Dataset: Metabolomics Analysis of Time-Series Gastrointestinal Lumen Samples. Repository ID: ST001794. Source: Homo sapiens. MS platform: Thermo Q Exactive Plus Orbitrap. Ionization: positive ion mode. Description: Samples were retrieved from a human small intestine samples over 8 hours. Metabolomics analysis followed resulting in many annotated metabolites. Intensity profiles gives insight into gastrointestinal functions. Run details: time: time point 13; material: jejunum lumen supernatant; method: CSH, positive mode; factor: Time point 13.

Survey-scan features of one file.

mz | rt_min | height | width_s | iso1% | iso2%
196.181 | 2.12 | 1.7e5 | 38 | - | -
346.882 | 2.12 | 1.3e5 | 17 | - | -
214.075 | 2.13 | 3.4e5 | 6 | - | -
252.047 | 2.15 | 1.3e5 | 8 | - | -
135.102 | 2.15 | 6.3e5 | 6 | - | -
300.291 | 2.18 | 4.2e5 | 3 | 20 | -
135.102 | 2.19 | 6.3e5 | 2 | - | -
403.355 | 2.19 | 2.7e5 | 3 | 21 | -
305.249 | 2.19 | 1.3e5 | 3 | - | -
550.389 | 2.19 | 2.0e5 | 4 | 36 | -
705.406 | 2.19 | 1.3e5 | 3 | - | -
416.375 | 2.20 | 2.9e5 | 4 | 27 | -
700.451 | 2.20 | 1.9e5 | 3 | 52 | -
464.324 | 2.20 | 1.7e5 | 3 | - | -
492.355 | 2.21 | 1.4e5 | 3 | - | -
469.279 | 2.21 | 1.2e5 | 3 | - | -
214.145 | 2.22 | 4.2e5 | 3 | - | -
604.314 | 2.22 | 1.7e5 | 4 | - | -
608.326 | 2.22 | 1.6e5 | 4 | 41 | -
214.064 | 2.22 | 1.3e5 | 3 | - | -
682.331 | 2.22 | 1.2e5 | 4 | - | -
614.343 | 2.22 | 5.2e5 | 3 | 29 | -
131.091 | 2.22 | 4.1e5 | 4 | - | -
131.094 | 2.22 | 2.5e5 | 4 | - | -
562.330 | 2.22 | 2.1e5 | 3 | - | -
426.359 | 2.23 | 1.3e5 | 7 | - | -
377.268 | 2.24 | 3.0e5 | 3 | - | -
398.328 | 2.24 | 2.6e5 | 7 | 29 | -
442.355 | 2.24 | 2.3e5 | 5 | 29 | -
542.444 | 2.24 | 1.8e5 | 3 | 21 | -
135.102 | 2.25 | 6.6e5 | 4 | - | -
370.299 | 2.25 | 2.2e5 | 4 | - | -
403.355 | 2.25 | 1.3e5 | 3 | - | -
214.958 | 2.26 | 1.3e5 | 4 | - | -
702.539 | 2.27 | 1.6e5 | 3 | 52 | -
504.308 | 2.28 | 5.6e5 | 3 | 27 | -
214.148 | 2.28 | 5.6e5 | 21 | 12 | -
526.290 | 2.28 | 3.1e5 | 3 | 29 | -
214.036 | 2.28 | 2.6e5 | 3 | - | -
658.513 | 2.28 | 2.3e5 | 2 | 36 | -
317.180 | 2.28 | 1.2e5 | 2 | - | -
453.155 | 2.28 | 1.2e5 | 3 | - | -
214.030 | 2.29 | 3.0e5 | 2 | - | -
614.486 | 2.30 | 2.4e5 | 3 | 36 | -
570.460 | 2.32 | 2.4e5 | 4 | 26 | -
139.124 | 2.33 | 5.1e5 | 10 | - | -
144.983 | 2.33 | 2.1e5 | 46 | - | -
526.434 | 2.34 | 2.8e5 | 3 | 28 | -
198.178 | 2.34 | 2.0e5 | 2 | - | -
403.354 | 2.35 | 3.0e5 | 2 | 19 | -
482.407 | 2.35 | 2.4e5 | 3 | 27 | -
492.355 | 2.36 | 1.2e5 | 4 | - | -
358.369 | 2.37 | 3.6e5 | 3 | 30 | -
438.381 | 2.37 | 2.0e5 | 3 | 18 | -
464.324 | 2.37 | 1.3e5 | 3 | - | -
213.229 | 2.37 | 1.2e5 | 5 | - | -
214.030 | 2.38 | 4.1e5 | 3 | - | -
198.177 | 2.38 | 2.5e5 | 8 | - | -
220.935 | 2.39 | 3.6e5 | 60 | - | -
370.299 | 2.39 | 1.3e5 | 4 | - | -
135.102 | 2.40 | 6.5e5 | 9 | - | -
256.264 | 2.40 | 1.8e5 | 4 | - | -
348.289 | 2.40 | 3.9e5 | 4 | 26 | -
371.365 | 2.40 | 2.1e5 | 4 | - | -
346.882 | 2.40 | 1.6e5 | 26 | - | -
214.036 | 2.41 | 4.0e5 | 12 | - | -
214.071 | 2.41 | 2.5e5 | 43 | - | -
214.100 | 2.43 | 8.5e5 | 15 | - | -
626.429 | 2.44 | 7.8e5 | 3 | 39 | 10
369.385 | 2.44 | 5.3e5 | 4 | 24 | -
214.145 | 2.44 | 3.5e5 | 6 | - | -
135.102 | 2.45 | 5.5e5 | 5 | - | -
198.197 | 2.46 | 1.3e5 | 24 | - | -
517.313 | 2.46 | 1.3e5 | 3 | - | -
270.280 | 2.47 | 1.7e5 | 3 | - | -
385.380 | 2.48 | 1.8e5 | 4 | 34 | -
214.113 | 2.48 | 1.4e5 | 8 | - | -
504.391 | 2.48 | 1.3e5 | 3 | - | -
214.065 | 2.49 | 1.3e5 | 6 | - | -
356.911 | 2.49 | 2.5e5 | 32 | - | -
430.915 | 2.51 | 1.3e5 | 6 | - | -
288.923 | 2.52 | 6.3e5 | 33 | - | -
139.124 | 2.52 | 5.8e5 | 7 | - | -
353.268 | 2.54 | 5.3e5 | 3 | 22 | -
398.899 | 2.54 | 1.2e5 | 11 | - | -
388.344 | 2.54 | 1.5e5 | 3 | - | -
312.364 | 2.54 | 1.5e5 | 4 | - | -
135.102 | 2.56 | 5.9e5 | 6 | - | -
337.309 | 2.56 | 2.2e5 | 3 | - | -
454.391 | 2.57 | 1.6e5 | 4 | 18 | -
196.162 | 2.57 | 1.5e5 | 42 | - | -
198.178 | 2.58 | 2.6e5 | 6 | - | -
214.033 | 2.59 | 5.6e5 | 18 | - | -
214.145 | 2.59 | 4.8e5 | 4 | - | -
404.297 | 2.59 | 2.8e5 | 3 | 35 | -
282.280 | 2.59 | 2.4e5 | 3 | - | -
214.068 | 2.59 | 1.7e5 | 8 | - | -
466.331 | 2.61 | 8.2e5 | 4 | 28 | -
354.338 | 2.61 | 1.6e5 | 7 | 21 | -
510.394 | 2.61 | 1.5e5 | 4 | 21 | -
